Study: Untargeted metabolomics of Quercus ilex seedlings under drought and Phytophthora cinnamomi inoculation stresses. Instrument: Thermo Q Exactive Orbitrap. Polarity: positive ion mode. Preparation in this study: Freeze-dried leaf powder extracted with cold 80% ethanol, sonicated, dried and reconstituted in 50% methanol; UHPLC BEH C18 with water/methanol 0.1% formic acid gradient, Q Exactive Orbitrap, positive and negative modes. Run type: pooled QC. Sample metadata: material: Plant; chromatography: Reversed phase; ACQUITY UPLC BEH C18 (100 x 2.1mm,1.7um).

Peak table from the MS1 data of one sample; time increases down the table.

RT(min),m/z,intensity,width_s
0.41,382.927,5.2e6,2
0.41,166.986,4.1e6,2
0.41,398.905,3.9e6,2
0.41,172.988,3.7e6,2
0.41,171.991,3.5e6,2
0.41,184.960,3.4e6,2
0.41,314.953,3.3e6,2
0.41,302.971,2.9e6,2
0.41,239.966,2.7e6,2
0.41,328.969,2.6e6,2
0.41,383.928,2.6e6,2
0.41,138.991,2.6e6,3
0.41,88.952,2.5e6,2
0.41,124.973,2.4e6,2
0.41,277.968,2.2e6,2
0.41,108.962,2.1e6,2
0.41,77.008,2.0e6,2
0.41,260.994,1.9e6,2
0.41,188.040,1.8e6,2
0.41,190.988,1.6e6,2
0.41,247.903,1.6e6,2
0.41,220.972,1.6e6,3
0.41,302.936,1.6e6,2
0.41,240.953,1.5e6,2
0.41,284.925,1.5e6,2
0.41,261.030,1.3e6,2
0.41,160.045,1.3e7,2
0.41,286.958,1.3e7,2
0.41,248.976,1.2e7,2
0.41,114.040,1.2e7,2
0.41,166.025,9.2e6,2
0.41,117.946,8.6e6,2
0.41,256.015,8.3e6,2
0.41,115.024,7.5e6,2
0.41,268.947,6.9e6,2
0.41,245.941,6.7e6,2
0.41,300.974,6.4e6,3
0.41,198.940,5.7e6,2
0.41,135.956,5.7e6,2
0.41,288.955,5.3e6,2
0.41,231.926,5.3e6,2
0.41,162.030,5.2e6,2
0.41,159.050,5.2e6,2
0.41,170.030,5.0e6,2
0.41,174.024,4.6e6,2
0.41,156.050,4.5e6,2
0.41,183.963,4.1e6,2
0.41,402.936,3.9e6,2
0.41,262.992,3.6e6,2
0.41,173.066,3.5e6,2
0.41,222.978,3.5e6,2
0.41,144.981,3.2e6,2
0.41,270.945,3.2e6,2
0.41,330.931,2.9e6,3
0.41,269.948,2.6e6,2
0.41,416.951,2.5e6,2
0.41,344.946,2.4e6,3
0.41,70.998,2.3e6,2
0.41,415.955,2.2e6,2
0.41,124.024,2.1e6,2
0.41,225.986,2.0e6,2
0.41,384.925,2.0e6,2
0.41,140.952,2.0e6,2
0.41,149.953,2.0e6,2
0.41,312.920,1.9e6,2
0.41,177.967,1.9e6,2
0.41,193.056,1.9e6,3
0.41,468.913,1.7e6,2
0.41,224.990,1.7e6,2
0.41,497.909,1.6e6,2
0.41,498.907,1.6e6,2
0.41,98.975,1.6e6,2
0.41,302.963,1.6e6,2
0.41,138.989,1.6e6,2
0.41,240.917,1.5e6,2
0.41,512.886,1.5e6,2
0.41,410.923,1.4e6,1
0.41,119.635,1.4e6,2
0.41,163.951,1.3e6,2
0.42,163.987,8.5e6,2
0.42,152.009,7.1e6,2
0.42,287.959,5.7e6,2
0.42,127.034,4.7e6,3
0.42,414.954,4.4e6,2
0.42,174.061,4.1e6,2
0.42,177.007,3.3e6,2
0.42,401.939,3.1e6,2
0.42,155.029,3.0e6,3
0.42,301.975,3.0e6,2
0.42,141.014,2.5e6,3
0.42,496.908,2.4e6,2
0.42,182.902,2.3e6,3
0.42,272.952,2.2e6,3
0.42,251.160,1.9e6,3
0.42,208.989,1.8e6,2
0.42,403.937,1.8e6,2
0.42,251.010,1.7e6,2
0.42,89.107,1.7e6,2
0.42,256.929,1.5e6,2
0.42,346.979,1.5e6,2
